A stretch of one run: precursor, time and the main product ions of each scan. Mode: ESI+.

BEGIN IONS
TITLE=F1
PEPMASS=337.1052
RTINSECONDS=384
120.0647 2
151.1023 2
174.0277 2
227.0532 2
230.0740 2
246.1141 2
269.9170 2
319.2922 3
335.1737 2
337.1043 100
END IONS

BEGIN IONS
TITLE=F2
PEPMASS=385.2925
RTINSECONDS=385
84.0849 16
85.0302 17
148.0619 10
196.1846 11
269.9514 8
339.2167 14
347.2658 9
357.2355 21
375.2401 20
385.2934 100
END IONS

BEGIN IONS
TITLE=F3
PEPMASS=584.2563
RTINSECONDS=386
80.9493 8
173.1062 11
186.0965 9
193.0046 12
212.1440 8
236.0974 11
285.0707 17
297.0898 9
340.0789 11
584.2552 100
END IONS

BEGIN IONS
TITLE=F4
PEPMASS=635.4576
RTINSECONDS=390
321.2408 8
337.1054 43
337.2081 14
338.1094 10
343.2235 11
355.2169 100
356.2209 14
373.2267 74
374.2282 12
635.4597 64
END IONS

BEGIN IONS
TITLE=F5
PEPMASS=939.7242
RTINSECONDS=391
343.2227 100
344.2266 18
355.2172 2
356.2203 2
635.4577 2
636.4595 3
637.4626 2
641.4755 24
642.4824 12
643.4822 2
END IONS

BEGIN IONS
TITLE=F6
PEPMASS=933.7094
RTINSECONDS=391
337.2063 12
343.2223 51
355.2170 51
356.2190 12
373.2273 36
374.2320 4
635.4583 100
636.4630 40
637.4664 6
641.4786 4
END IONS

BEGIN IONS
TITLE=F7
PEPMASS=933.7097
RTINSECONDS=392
337.2045 9
343.2235 22
355.2179 41
356.2179 15
357.2171 5
373.2275 26
374.2260 5
635.3934 6
635.4611 100
636.4576 40
END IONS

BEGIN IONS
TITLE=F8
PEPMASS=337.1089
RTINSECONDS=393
99.1170 4
146.8412 6
174.9808 5
212.0880 4
230.8801 5
263.0808 4
281.2476 7
290.9583 6
331.2195 4
337.1064 100
END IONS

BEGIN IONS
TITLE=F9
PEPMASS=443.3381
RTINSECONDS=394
123.1127 4
136.0776 13
155.0099 7
165.0899 9
166.0908 4
182.0835 17
229.0447 6
424.3079 6
441.2572 6
443.3351 100
END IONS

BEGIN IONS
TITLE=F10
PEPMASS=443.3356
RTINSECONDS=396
120.0825 13
136.0776 5
147.1180 3
165.0561 5
165.0935 2
166.0855 9
182.0806 5
199.2441 2
400.3242 6
443.3362 100
END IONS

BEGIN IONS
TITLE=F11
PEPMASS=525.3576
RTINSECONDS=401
89.0616 13
117.0849 9
173.0232 11
184.0748 16
244.1666 12
327.1998 12
341.3027 17
342.3123 10
421.2776 11
525.3580 100
END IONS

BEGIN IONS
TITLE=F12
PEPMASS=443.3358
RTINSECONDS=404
97.0577 1
120.0803 1
123.1201 2
165.0912 2
188.0755 2
203.1398 1
227.2025 1
233.7649 1
270.0780 1
443.3359 100
END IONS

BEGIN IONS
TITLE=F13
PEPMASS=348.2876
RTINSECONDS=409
123.0786 6
224.2484 6
227.1924 6
278.1489 5
303.1877 19
304.1871 7
311.0277 5
322.2051 5
339.2045 10
348.2855 100
END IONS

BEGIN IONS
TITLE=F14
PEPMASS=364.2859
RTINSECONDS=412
168.0592 81
173.1030 77
200.0329 100
254.9268 81
289.2595 81
337.1478 81
342.1749 84
344.2031 81
360.7874 84
361.8852 84
END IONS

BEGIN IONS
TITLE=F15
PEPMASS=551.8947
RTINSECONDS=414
88.0419 88
89.0376 88
182.0857 88
199.1261 91
418.3013 91
440.9678 94
490.2878 91
543.8734 100
548.3656 88
551.8998 100
END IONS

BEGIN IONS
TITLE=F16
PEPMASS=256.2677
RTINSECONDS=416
106.0019 4
111.1144 5
126.0287 5
128.0637 3
153.0739 6
169.1257 6
195.1149 9
232.9192 3
256.2659 100
END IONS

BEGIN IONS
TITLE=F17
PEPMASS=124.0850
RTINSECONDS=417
106.0751 5
124.0885 100
END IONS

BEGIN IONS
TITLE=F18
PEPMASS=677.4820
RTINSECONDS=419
176.9933 6
218.0353 8
234.2385 8
351.1674 8
534.5318 9
537.4999 7
537.5392 8
538.5226 28
657.9817 8
677.4830 100
END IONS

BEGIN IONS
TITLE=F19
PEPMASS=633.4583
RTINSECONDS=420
174.1395 5
183.9672 7
263.1316 5
341.0243 5
343.1649 5
498.9893 5
533.3520 5
631.4677 6
631.5068 5
633.4603 100
END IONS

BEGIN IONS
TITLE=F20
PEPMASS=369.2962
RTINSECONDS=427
76.0223 5
81.0703 4
85.0331 5
86.0998 6
97.1047 4
117.0953 4
132.1047 17
161.1379 5
233.2286 4
369.2998 100
END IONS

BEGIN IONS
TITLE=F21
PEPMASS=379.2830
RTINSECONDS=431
116.9882 4
124.9959 5
173.0611 5
174.9971 6
177.0143 4
299.3555 4
334.0256 5
346.3208 5
376.7850 6
379.2838 100
END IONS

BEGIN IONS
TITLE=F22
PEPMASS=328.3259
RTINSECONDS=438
123.1177 10
148.1120 9
167.1475 11
187.1082 9
226.1152 8
280.9521 9
309.1859 8
310.3137 15
311.3004 13
328.3230 100
END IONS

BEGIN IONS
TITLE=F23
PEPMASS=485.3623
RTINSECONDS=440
162.1078 13
167.9806 7
184.0756 14
257.8895 11
415.2854 7
426.2980 9
444.2721 7
449.2502 7
469.3466 7
485.3628 100
END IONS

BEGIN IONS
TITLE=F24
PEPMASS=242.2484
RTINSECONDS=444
107.9665 7
158.9716 10
206.0066 9
225.0781 6
242.2462 100
END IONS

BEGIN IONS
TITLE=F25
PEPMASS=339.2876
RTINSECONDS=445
109.1019 2
170.0937 2
274.0968 3
303.3065 3
320.8958 2
328.0143 2
336.9465 3
337.1048 59
337.2718 10
339.2867 100
END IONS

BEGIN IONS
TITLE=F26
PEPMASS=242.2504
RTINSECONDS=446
85.1045 6
158.0855 9
205.1476 5
239.2297 7
242.2497 100
END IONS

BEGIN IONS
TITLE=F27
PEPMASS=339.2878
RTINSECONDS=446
97.0653 6
133.0737 7
153.1290 12
247.1484 6
263.2069 5
304.1523 6
337.1061 100
337.1764 6
337.2748 16
339.2843 62
END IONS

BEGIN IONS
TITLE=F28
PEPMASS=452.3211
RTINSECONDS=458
85.1054 7
120.0797 13
133.1033 5
166.0839 10
221.0844 6
240.2732 5
312.1212 6
315.1573 8
396.3542 6
452.3193 100
END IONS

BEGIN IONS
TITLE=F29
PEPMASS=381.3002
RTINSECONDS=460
86.0976 4
132.0997 11
176.9792 4
189.0071 4
338.3464 5
339.1838 9
340.1972 4
357.1911 4
379.2145 4
381.3009 100
END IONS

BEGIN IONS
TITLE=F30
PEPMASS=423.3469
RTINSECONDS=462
86.0963 27
132.1029 56
199.1158 5
216.0542 5
223.1248 5
238.8302 5
376.3507 5
408.3876 5
421.2362 9
423.3429 100
END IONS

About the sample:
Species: Homo sapiens
MS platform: impact
Study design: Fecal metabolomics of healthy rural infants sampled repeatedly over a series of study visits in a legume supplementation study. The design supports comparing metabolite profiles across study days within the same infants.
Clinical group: healthy
Extract: ethanol-water (9:1)
Material: feces
Method: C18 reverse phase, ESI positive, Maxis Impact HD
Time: day 2
Title: Malawi Legume Study
MassIVE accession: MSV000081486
